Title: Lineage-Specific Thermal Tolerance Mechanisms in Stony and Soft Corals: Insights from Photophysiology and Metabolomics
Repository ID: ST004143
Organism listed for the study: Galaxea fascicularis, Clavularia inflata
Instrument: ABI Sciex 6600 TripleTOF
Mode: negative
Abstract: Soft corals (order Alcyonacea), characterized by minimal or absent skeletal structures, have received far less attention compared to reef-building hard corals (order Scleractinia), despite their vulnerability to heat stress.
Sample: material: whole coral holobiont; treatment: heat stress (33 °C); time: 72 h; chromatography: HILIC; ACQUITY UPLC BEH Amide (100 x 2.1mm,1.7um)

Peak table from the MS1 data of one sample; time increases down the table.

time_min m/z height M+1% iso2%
2.48 97.029 5.2e6 - -
2.48 740.523 4.8e6 - -
2.48 159.030 3.4e6 - -
2.48 856.604 1.6e6 - -
2.48 900.597 1.6e6 - -
2.48 86.025 1.5e6 - -
2.48 992.573 9.9e5 - -
2.48 96.020 9.7e5 - -
2.48 155.021 9.7e5 - -
2.48 639.378 7.3e5 - -
2.48 195.067 6.9e5 - -
2.48 76.970 6.3e5 - -
2.48 492.206 5.3e5 - -
2.49 135.020 9.6e6 - -
2.49 796.512 3.6e6 39 -
2.49 792.577 1.8e6 65 -
2.49 718.539 1.8e6 45 -
2.49 183.016 1.7e6 - -
2.49 775.559 1.3e6 - -
2.49 250.094 1.3e6 - -
2.49 752.521 1.2e6 - -
2.49 192.030 1.1e6 - -
2.49 200.057 9.9e5 - -
2.49 453.265 9.6e5 - -
2.49 246.008 8.6e5 - -
2.49 583.316 8.6e5 - -
2.49 770.196 7.7e5 - -
2.49 133.041 6.9e5 - -
2.49 787.513 6.8e5 - -
2.49 114.935 5.7e5 - -
2.49 136.040 5.6e5 - -
2.49 110.940 5.4e5 - -
2.50 581.300 3.9e6 32 -
2.50 628.288 1.9e6 - -
2.50 810.565 1.7e6 56 -
2.50 714.508 1.3e6 - -
2.50 171.068 1.2e6 - -
2.50 885.546 7.9e5 - -
2.50 144.057 7.3e5 - -
2.50 121.041 6.2e5 - -
2.50 696.043 6.1e5 - -
2.50 185.047 5.3e5 - -
2.51 85.029 3.0e6 - -
2.51 812.582 2.8e6 58 -
2.51 559.473 1.6e6 48 -
2.51 1085.552 1.5e6 70 -
2.51 137.036 1.3e6 - -
2.51 796.551 1.3e6 - -
2.51 531.273 8.5e5 - -
2.51 798.569 8.1e5 - -
2.51 561.489 7.7e5 - -
2.51 103.004 6.9e5 - -
2.51 713.527 6.8e5 - -
2.52 699.360 8.1e6 - -
2.52 397.135 7.1e6 - -
2.52 275.202 6.2e6 - -
2.52 886.619 4.0e6 53 -
2.52 869.605 2.4e6 - -
2.52 681.349 2.2e6 26 -
2.52 1001.565 1.7e6 - -
2.52 186.008 1.3e6 - -
2.52 872.603 1.1e6 - -
2.52 103.030 7.8e5 - -
2.52 547.473 7.7e5 - -
2.52 273.186 6.5e5 - -
2.52 133.015 5.5e5 - -
2.52 269.249 5.0e5 - -
2.53 99.020 1.0e7 - -
2.53 301.217 6.1e6 24 -
2.53 725.211 5.8e6 65 30
2.53 82.030 4.4e6 - -
2.53 1017.579 3.9e6 61 -
2.53 798.527 2.8e6 - -
2.53 113.036 2.6e6 - -
2.53 228.161 2.6e6 - -
2.53 115.051 2.5e6 - -
2.53 655.334 2.0e6 39 -
2.53 89.024 1.3e6 - -
2.53 865.510 1.1e6 - -
2.53 156.057 1.1e6 - -
2.53 281.089 1.0e6 - -
2.53 193.087 1.0e6 - -
2.53 701.367 9.5e5 - -
2.53 943.544 9.3e5 - -
2.53 557.458 8.3e5 - -
2.53 98.036 8.2e5 - -
2.53 123.056 7.3e5 - -
2.53 522.292 7.2e5 - -
2.53 1003.565 6.4e5 - -
2.53 695.043 6.3e5 - -
2.53 692.201 5.8e5 - -
2.54 171.103 4.5e6 - -
2.54 141.017 4.1e6 - -
2.54 342.265 3.1e6 - -
2.54 415.146 3.1e6 21 -
2.54 199.988 2.2e6 - -
2.54 884.601 1.5e6 56 -
2.54 174.992 1.3e6 - -
2.54 148.040 1.2e6 - -
2.54 549.488 1.1e6 - -
2.54 1039.551 1.1e6 72 -
2.54 449.231 1.1e6 - -
2.54 480.310 1.0e6 - -
2.54 863.495 9.4e5 - -
2.54 565.521 8.6e5 - -
2.54 824.585 8.4e5 - -
2.54 768.519 7.7e5 - -
2.54 85.008 7.6e5 - -
2.54 94.030 7.6e5 - -
2.54 761.174 7.2e5 - -
2.54 901.545 6.8e5 - -
2.54 961.581 6.3e5 - -
2.54 297.280 5.8e5 - -
2.54 77.014 5.6e5 - -
2.54 106.396 5.5e5 - -
2.56 929.527 9.5e6 57 -
2.56 184.010 8.6e6 - -
2.56 673.345 6.7e6 42 22
2.56 627.285 5.2e6 - -
2.56 637.286 2.0e6 - -
2.56 535.473 2.0e6 - -
2.56 989.550 1.8e6 59 -
2.56 185.011 1.6e6 - -
2.56 607.184 1.5e6 61 -
2.56 551.504 1.3e6 - -
2.56 1013.546 1.2e6 76 -
2.56 533.458 9.8e5 - -
2.56 759.172 9.1e5 - -
2.56 911.573 9.0e5 - -
2.56 909.557 8.7e5 - -
2.56 136.023 8.6e5 - -
2.56 858.589 8.5e5 - -
2.56 139.040 8.1e5 - -
2.56 653.318 7.7e5 - -
2.56 539.250 7.1e5 - -
2.56 650.190 6.7e5 - -
2.56 226.072 6.5e5 - -
2.56 212.057 5.7e5 - -
2.56 561.179 5.6e5 - -
2.57 667.205 7.2e6 53 25
2.57 82.041 4.4e6 - -
2.57 537.489 3.9e6 41 -
2.57 129.056 3.0e6 - -
2.57 521.458 1.9e6 47 -
2.57 311.296 1.7e6 - -
2.57 276.205 1.4e6 - -
2.57 734.549 1.2e6 - -
2.57 509.289 1.2e6 - -
2.57 195.103 1.1e6 - -
2.57 781.523 1.0e6 - -
2.57 783.217 9.9e5 - -
2.57 577.268 9.2e5 - -
2.57 465.299 8.6e5 - -
2.57 187.010 7.2e5 - -
2.57 677.374 6.7e5 - -
2.57 136.999 6.5e5 - -
2.58 87.020 8.0e6 - -
2.58 523.474 3.6e6 36 -
2.58 700.364 3.5e6 - -
2.58 495.442 2.9e6 35 -
2.58 507.442 2.2e6 36 -
2.58 242.071 2.0e6 - -
2.58 1016.567 1.9e6 - -
2.58 493.427 1.7e6 42 -
2.58 225.055 1.2e6 - -
2.58 242.025 1.2e6 - -
2.58 398.139 1.1e6 - -
2.58 505.427 1.1e6 - -
2.58 141.031 1.0e6 - -
2.58 166.995 8.9e5 - -
2.58 671.329 8.2e5 - -
2.58 379.125 7.1e5 - -
2.58 120.032 6.9e5 - -
2.58 491.411 6.9e5 - -
2.59 254.070 6.3e6 - -
2.59 509.458 5.3e6 35 -
2.59 240.028 3.8e6 - -
2.59 194.050 3.7e6 - -
2.59 182.049 2.6e6 - -
2.59 237.055 2.3e6 - -
2.59 328.249 1.9e6 - -
2.59 93.029 1.7e6 - -
2.59 115.030 1.3e6 - -
2.59 907.541 1.1e6 - -
2.59 1009.591 9.8e5 - -
2.59 114.936 7.1e5 - -
2.59 74.004 6.7e5 - -
2.59 467.242 5.9e5 - -
2.60 96.960 3.3e6 - -
2.60 483.274 2.3e6 - -
2.60 467.411 1.4e6 - -
2.60 799.530 1.2e6 - -
2.60 359.015 1.0e6 - -
2.60 479.411 1.0e6 - -
2.60 1037.540 8.6e5 - -
2.60 987.602 6.9e5 - -
2.60 146.036 6.8e5 - -
2.60 117.046 6.6e5 - -
2.60 309.134 5.2e5 - -
2.61 1015.564 3.0e6 - -
2.61 983.574 3.0e6 53 -
2.61 1045.564 2.0e6 51 -
2.61 232.023 1.1e6 - -
2.61 218.026 1.1e6 - -
2.61 759.337 8.1e5 - -
2.62 695.441 7.7e6 43 -
2.62 230.026 5.3e6 - -
2.62 462.299 4.8e6 - -
2.62 192.959 4.1e6 - -
2.62 481.426 3.1e6 31 -
2.62 194.956 1.5e6 - -
2.62 304.130 1.4e6 - -
2.62 165.031 1.2e6 - -
2.62 800.541 1.0e6 - -
2.62 412.307 6.5e5 - -
2.62 169.087 6.2e5 - -
2.63 176.981 4.4e6 - -
2.63 178.978 1.6e6 - -
2.63 446.218 9.7e5 - -
2.63 127.974 7.7e5 - -
2.64 733.321 2.1e6 55 55
2.64 878.568 2.1e6 51 35
2.64 828.576 2.0e6 40 69
2.64 1015.502 1.1e6 - -
2.64 689.335 6.7e5 - -
2.65 110.394 9.5e6 22 -
2.65 110.281 6.6e6 - -
2.65 1000.564 3.9e6 - -
2.65 349.202 3.3e6 - -
2.65 1051.484 2.7e6 53 58
2.65 1049.476 1.9e6 77 -
2.65 110.167 1.7e6 - -
2.65 354.236 1.2e6 - -
2.65 517.257 7.7e5 - -
2.65 193.000 7.2e5 - -
2.67 110.505 7.7e6 - -
2.67 521.289 4.7e6 - -
2.67 107.279 3.5e6 - -
2.67 367.212 3.0e6 - -
2.67 110.616 2.9e6 - -
2.67 665.394 1.9e6 - -
2.67 337.166 8.6e5 - -
2.68 107.614 3.8e6 24 -
2.68 575.227 3.3e6 46 -
2.68 687.337 1.9e6 - -
2.68 701.166 1.5e6 - -
2.68 331.191 1.4e6 - -
2.68 509.289 1.3e6 - -
2.68 463.303 1.3e6 - -
2.68 381.192 1.3e6 - -
2.68 794.547 1.1e6 - -
2.68 258.008 1.0e6 - -
2.68 579.240 8.2e5 - -
2.68 136.040 7.9e5 - -
2.69 107.279 8.9e6 15 -
2.69 107.391 5.4e6 29 -
2.69 613.244 4.1e6 29 47
2.69 571.279 2.5e6 - -
2.69 639.378 2.5e6 - -
2.69 582.378 1.9e6 - -
2.69 634.409 1.7e6 - -
2.69 243.992 1.6e6 - -
2.69 220.048 1.6e6 - -
2.69 132.900 1.6e6 - -
2.69 285.207 1.4e6 - -
2.69 684.403 1.4e6 - -
2.69 96.970 1.3e6 - -
2.69 153.869 1.2e6 - -
2.69 440.338 1.1e6 - -
2.69 665.185 9.9e5 - -
2.69 963.486 9.3e5 - -
2.70 107.615 6.7e6 13 -
2.70 107.727 4.2e6 - -
2.70 577.244 3.7e6 - -
2.70 549.228 2.7e6 - -
2.70 168.914 1.7e6 - -
2.70 107.836 1.7e6 - -
2.70 107.501 1.5e6 - -
2.70 451.179 1.3e6 - -
2.70 319.166 1.2e6 - -
2.70 651.205 1.1e6 - -
2.70 719.306 9.8e5 - -
2.70 103.030 9.5e5 - -
2.70 78.590 9.0e5 - -
2.71 483.273 3.9e6 - -
2.71 213.017 3.8e6 - -
2.71 953.504 2.5e6 70 97
2.71 704.306 1.5e6 - -
2.71 183.007 1.0e6 - -
2.71 181.000 9.5e5 - -
2.71 194.046 9.5e5 - -
2.71 104.836 8.2e5 - -
2.72 941.503 8.8e6 50 -
2.72 951.580 8.3e6 58 54
2.72 228.028 4.1e6 - -
2.72 439.138 3.2e6 - -
2.72 392.057 2.1e6 - -
2.72 215.014 1.8e6 - -
2.72 660.461 1.3e6 - -
2.72 683.306 1.2e6 - -
2.72 71.463 1.1e6 - -
2.72 469.365 9.3e5 - -
2.72 831.588 7.4e5 - -
2.73 497.325 2.9e6 29 -
2.73 159.905 1.4e6 - -
2.73 110.899 1.3e6 - -
2.73 630.414 1.2e6 - -
2.73 441.134 1.0e6 - -
2.73 311.296 8.3e5 - -
2.73 321.171 7.8e5 - -
2.73 126.987 7.8e5 - -
2.73 175.051 7.6e5 - -
2.73 323.187 6.0e5 - -
2.73 465.299 5.7e5 - -
2.74 155.911 6.1e6 - -
2.74 148.864 4.7e6 - -
2.74 157.908 4.6e6 - -
2.74 925.564 4.0e6 46 42
2.74 923.549 3.7e6 47 -
2.74 96.922 3.5e6 - -
2.74 919.518 2.7e6 51 -
2.74 1005.496 8.4e5 - -
2.74 242.080 7.2e5 - -
2.74 297.171 5.5e5 - -
2.74 206.822 5.2e5 - -
2.75 527.254 9.4e6 27 -
2.75 246.021 6.0e6 - -
2.75 921.534 3.6e6 57 -
2.75 170.024 2.8e6 - -
2.75 329.233 2.3e6 - -
2.75 483.309 1.4e6 - -
2.75 135.044 1.1e6 - -
2.75 172.021 1.1e6 - -
2.75 901.547 9.4e5 - -
2.75 171.103 9.1e5 - -
2.75 761.161 5.7e5 - -
2.75 677.370 5.1e5 - -
2.76 1023.509 3.2e6 56 -
2.76 248.018 2.3e6 - -
2.76 108.902 1.7e6 - -
2.76 899.545 9.9e5 - -
2.76 710.453 9.7e5 - -
2.76 150.860 7.6e5 - -
2.78 1025.521 4.1e6 48 47
2.78 505.299 3.0e6 - -
2.78 469.294 2.9e6 - -
2.78 583.317 2.2e6 59 -
2.78 327.218 1.5e6 35 -
2.78 493.273 7.3e5 - -
2.78 517.258 4.9e5 - -
2.79 581.300 9.6e6 32 -
2.79 703.150 1.4e6 - -
2.80 1009.526 3.8e6 57 -
2.80 197.808 2.3e6 - -
2.80 195.811 2.2e6 - -
2.80 997.491 2.0e6 48 -
2.80 423.185 1.6e6 - -
2.80 569.301 1.4e6 - -
2.80 199.805 1.0e6 - -
2.80 305.151 9.8e5 - -
2.80 657.140 9.0e5 - -
2.80 592.399 5.6e5 - -
2.80 152.035 5.0e5 - -
2.81 1007.514 3.4e6 62 -
2.81 999.506 2.7e6 68 59
2.81 200.057 1.3e6 - -
2.81 528.274 1.3e6 - -
2.81 257.078 9.2e5 - -
2.81 173.058 8.0e5 - -
2.81 173.047 6.0e5 - -
2.81 1079.517 5.9e5 - -
2.81 178.927 5.1e5 - -
2.82 649.207 5.1e6 47 68
2.82 111.020 2.9e6 - -
2.82 182.937 2.0e6 - -
2.82 665.185 2.0e6 - -
2.82 110.025 1.6e6 - -
2.82 653.204 1.5e6 - -
2.82 138.823 1.3e6 - -
2.82 667.182 1.3e6 - -
2.82 836.009 1.1e6 - -
2.82 577.269 1.0e6 - -
2.82 184.935 9.9e5 - -
2.82 354.986 6.3e5 - -
2.82 117.029 5.7e5 - -
2.82 156.931 5.7e5 - -
2.82 218.914 5.4e5 - -
2.82 1053.347 5.4e5 - -
2.82 167.837 5.3e5 - -
2.83 91.030 6.7e6 - -
2.83 575.254 2.0e6 - -
2.83 312.073 1.7e6 - -
2.83 981.496 1.7e6 58 -
2.83 325.202 1.2e6 - -
2.83 695.998 6.5e5 - -
2.83 140.035 6.0e5 - -
2.83 628.338 5.6e5 - -
2.83 292.943 5.6e5 - -
2.83 982.011 5.2e5 - -
2.83 1015.500 5.0e5 - -
